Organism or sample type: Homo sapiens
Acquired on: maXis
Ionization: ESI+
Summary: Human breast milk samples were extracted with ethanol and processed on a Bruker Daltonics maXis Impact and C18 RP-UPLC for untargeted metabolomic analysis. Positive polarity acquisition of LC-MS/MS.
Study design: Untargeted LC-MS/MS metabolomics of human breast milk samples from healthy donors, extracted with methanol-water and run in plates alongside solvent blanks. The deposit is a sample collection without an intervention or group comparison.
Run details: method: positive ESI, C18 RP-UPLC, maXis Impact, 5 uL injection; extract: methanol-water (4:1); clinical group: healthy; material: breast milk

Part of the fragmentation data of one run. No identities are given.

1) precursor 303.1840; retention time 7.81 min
303.182 ... 999; 293.169 ... 34; 287.206 ... 61; 286.173 ... 83; 285.175 ... 324; 267.161 ... 202; 250.913 ... 37; 153.106 ... 36; 152.863 ... 31; 135.006 ... 35; 132.023 ... 49; 86.975 ... 40

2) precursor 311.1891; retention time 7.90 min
311.190 ... 999; 293.180 ... 359; 258.866 ... 64; 236.871 ... 55; 213.874 ... 70; 213.107 ... 79; 196.858 ... 62; 194.135 ... 55; 192.013 ... 67; 186.984 ... 58; 160.980 ... 66; 155.070 ... 57; 143.993 ... 60; 143.006 ... 67; 140.032 ... 55; 131.000 ... 126; 128.065 ... 60; 102.970 ... 78; 96.999 ... 104

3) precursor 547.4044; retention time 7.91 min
529.498 ... 45; 520.328 ... 54; 507.375 ... 39; 428.980 ... 43; 421.312 ... 49; 413.295 ... 39; 359.241 ... 50; 339.047 ... 43; 330.200 ... 62; 329.292 ... 48; 329.201 ... 999; 321.023 ... 56; 312.195 ... 155; 311.192 ... 799; 310.983 ... 53; 294.189 ... 63; 293.179 ... 233; 217.078 ... 57; 215.101 ... 40; 213.169 ... 61; 211.008 ... 48; 189.005 ... 40; 86.096 ... 43

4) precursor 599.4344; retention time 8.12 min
356.221 ... 38; 355.215 ... 201; 339.209 ... 21; 338.211 ... 176; 337.206 ... 999; 320.200 ... 76; 319.198 ... 275

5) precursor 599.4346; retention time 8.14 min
356.213 ... 27; 355.215 ... 200; 339.225 ... 45; 338.208 ... 267; 337.204 ... 999; 320.199 ... 45; 319.193 ... 249

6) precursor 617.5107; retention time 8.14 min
617.510 ... 999; 558.019 ... 145; 540.008 ... 540; 477.990 ... 85; 475.998 ... 153; 415.968 ... 85; 393.968 ... 106; 353.177 ... 142; 352.175 ... 108; 351.155 ... 78; 339.160 ... 80; 337.169 ... 410; 336.169 ... 240; 335.167 ... 769; 334.167 ... 107; 333.154 ... 94; 269.928 ... 72; 248.988 ... 72; 241.052 ... 74; 239.065 ... 85; 229.925 ... 90; 227.057 ... 69; 225.038 ... 71; 201.012 ... 86; 193.048 ... 83; 191.003 ... 74; 189.005 ... 119; 185.014 ... 85

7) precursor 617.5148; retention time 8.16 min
617.508 ... 999; 540.003 ... 318; 477.992 ... 170; 475.997 ... 66; 455.979 ... 106; 415.961 ... 63; 413.979 ... 80; 393.962 ... 93; 353.962 ... 65; 353.173 ... 103; 351.163 ... 108; 340.164 ... 67; 339.166 ... 73; 338.166 ... 141; 337.170 ... 165; 336.169 ... 136; 335.168 ... 417; 334.161 ... 167; 333.171 ... 63; 329.960 ... 61; 321.226 ... 83; 247.202 ... 70; 239.054 ... 78; 229.040 ... 74; 227.042 ... 63; 225.048 ... 128; 203.020 ... 87; 125.993 ... 72

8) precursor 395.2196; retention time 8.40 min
367.201 ... 301; 242.083 ... 120; 205.015 ... 144; 203.020 ... 192; 200.998 ... 179; 199.028 ... 166; 195.071 ... 195; 191.021 ... 221; 189.007 ... 971; 185.008 ... 130; 181.050 ... 141; 177.006 ... 246; 175.028 ... 165; 174.992 ... 999; 173.011 ... 267; 172.007 ... 120; 171.030 ... 121; 170.997 ... 312; 158.974 ... 119; 156.978 ... 121; 150.955 ... 225; 148.973 ... 136; 145.016 ... 195; 142.998 ... 157; 140.986 ... 177; 139.998 ... 174; 131.001 ... 167; 116.972 ... 191

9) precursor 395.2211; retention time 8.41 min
369.197 ... 112; 347.184 ... 92; 331.181 ... 128; 209.084 ... 103; 205.018 ... 143; 201.019 ... 96; 200.031 ... 115; 199.025 ... 131; 195.067 ... 124; 191.000 ... 157; 189.004 ... 430; 187.026 ... 97; 184.078 ... 153; 177.007 ... 96; 176.985 ... 177; 174.992 ... 999; 173.012 ... 175; 170.996 ... 347; 167.039 ... 95; 163.023 ... 121; 158.995 ... 201; 157.016 ... 100; 156.977 ... 179; 148.971 ... 101; 143.000 ... 93; 140.984 ... 135; 131.001 ... 193; 116.971 ... 150

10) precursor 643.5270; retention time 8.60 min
643.526 ... 999; 641.928 ... 193; 641.430 ... 193; 614.923 ... 54; 365.103 ... 58; 363.172 ... 53; 339.289 ... 145; 313.266 ... 44; 269.018 ... 43; 266.984 ... 57; 202.988 ... 43; 184.076 ... 226; 172.995 ... 51; 157.931 ... 54; 157.104 ... 46; 155.020 ... 67; 149.134 ... 58

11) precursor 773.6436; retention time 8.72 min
756.677 ... 49; 687.467 ... 52; 643.524 ... 54; 635.583 ... 48; 634.581 ... 117; 633.588 ... 254; 618.553 ... 47; 587.065 ... 43; 576.949 ... 47; 525.733 ... 53; 475.401 ... 50; 459.000 ... 45; 439.057 ... 47; 434.104 ... 46; 407.191 ... 61; 391.479 ... 43; 332.039 ... 48; 323.334 ... 48; 296.239 ... 51; 295.191 ... 44; 247.027 ... 47; 185.075 ... 131; 184.074 ... 999; 146.984 ... 54; 123.119 ... 44

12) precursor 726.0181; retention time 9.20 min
723.608 ... 822; 680.877 ... 451; 679.454 ... 585; 621.448 ... 698; 621.403 ... 569; 563.376 ... 575; 543.679 ... 451; 506.331 ... 473; 505.340 ... 999; 447.286 ... 628; 429.094 ... 569; 425.311 ... 521; 423.320 ... 419; 389.258 ... 924; 388.139 ... 532; 368.278 ... 430; 355.024 ... 446; 331.201 ... 559; 313.195 ... 634; 284.814 ... 516; 271.156 ... 510; 250.882 ... 440; 244.163 ... 457; 233.172 ... 902; 210.110 ... 532; 175.131 ... 913; 160.142 ... 419; 117.088 ... 516

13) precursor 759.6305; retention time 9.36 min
758.023 ... 108; 757.519 ... 177; 617.507 ... 29; 185.074 ... 31; 184.073 ... 999; 104.106 ... 21

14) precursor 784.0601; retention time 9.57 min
777.528 ... 48; 737.502 ... 38; 679.452 ... 77; 621.422 ... 78; 617.537 ... 50; 617.505 ... 36; 603.530 ... 91; 563.382 ... 167; 506.341 ... 56; 505.331 ... 51; 503.310 ... 47; 447.295 ... 140; 431.296 ... 39; 390.261 ... 61; 389.251 ... 81; 372.234 ... 36; 371.243 ... 33; 331.220 ... 37; 265.109 ... 38; 233.181 ... 71; 215.146 ... 38; 185.077 ... 38; 184.073 ... 999; 175.131 ... 82; 173.120 ... 34; 157.129 ... 45; 135.117 ... 44; 99.079 ... 47

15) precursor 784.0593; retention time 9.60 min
737.495 ... 79; 679.459 ... 168; 677.443 ... 49; 644.512 ... 46; 621.420 ... 105; 617.512 ... 57; 603.534 ... 90; 563.370 ... 101; 505.328 ... 76; 503.313 ... 72; 448.297 ... 64; 447.293 ... 221; 445.277 ... 48; 429.281 ... 42; 393.351 ... 42; 389.248 ... 97; 331.256 ... 53; 331.205 ... 48; 255.160 ... 50; 233.176 ... 136; 215.165 ... 59; 184.074 ... 999; 175.134 ... 145; 157.120 ... 68; 157.099 ... 42; 137.131 ... 53; 117.091 ... 117; 115.078 ... 76

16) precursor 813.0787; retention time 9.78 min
797.565 ... 72; 795.534 ... 78; 738.493 ... 55; 737.503 ... 105; 735.471 ... 53; 629.546 ... 55; 621.415 ... 155; 592.377 ... 62; 563.377 ... 124; 561.383 ... 58; 507.343 ... 53; 505.331 ... 106; 503.322 ... 82; 448.299 ... 83; 447.294 ... 69; 430.312 ... 58; 389.251 ... 64; 361.259 ... 57; 331.214 ... 80; 313.199 ... 84; 245.167 ... 52; 234.179 ... 78; 233.172 ... 146; 215.160 ... 50; 184.107 ... 59; 184.075 ... 999; 175.136 ... 98; 117.093 ... 52

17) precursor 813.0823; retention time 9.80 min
810.627 ... 99; 796.552 ... 110; 795.552 ... 179; 738.499 ... 99; 737.492 ... 158; 679.468 ... 170; 623.420 ... 92; 622.420 ... 115; 598.468 ... 85; 564.397 ... 98; 564.375 ... 92; 563.373 ... 114; 506.341 ... 110; 505.336 ... 385; 447.298 ... 135; 389.250 ... 335; 371.244 ... 110; 331.206 ... 130; 315.205 ... 94; 313.199 ... 108; 233.173 ... 277; 208.001 ... 141; 186.122 ... 87; 184.075 ... 999; 175.132 ... 169; 159.119 ... 91; 118.089 ... 99; 117.095 ... 223

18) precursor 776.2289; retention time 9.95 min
446.117 ... 68; 429.096 ... 117; 415.028 ... 70; 373.089 ... 71; 372.106 ... 112; 371.102 ... 276; 361.034 ... 96; 360.026 ... 122; 359.029 ... 231; 357.066 ... 68; 356.069 ... 222; 355.068 ... 999; 341.020 ... 104; 301.079 ... 63; 300.076 ... 58; 299.061 ... 624; 297.085 ... 97; 286.008 ... 88; 285.009 ... 198; 283.035 ... 61; 281.048 ... 123; 268.976 ... 91; 239.094 ... 136; 225.046 ... 130; 223.062 ... 256; 184.077 ... 71; 167.052 ... 107; 149.044 ... 65

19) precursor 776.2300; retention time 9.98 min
503.109 ... 71; 445.123 ... 137; 430.101 ... 71; 429.093 ... 155; 415.041 ... 68; 373.076 ... 72; 372.100 ... 87; 371.104 ... 186; 361.017 ... 80; 360.027 ... 149; 359.026 ... 356; 358.077 ... 51; 357.070 ... 144; 356.072 ... 278; 355.068 ... 999; 341.018 ... 104; 303.017 ... 55; 301.063 ... 111; 300.062 ... 167; 299.063 ... 461; 297.084 ... 147; 285.009 ... 136; 282.046 ... 51; 281.052 ... 132; 227.033 ... 69; 225.046 ... 111; 224.070 ... 63; 223.072 ... 294
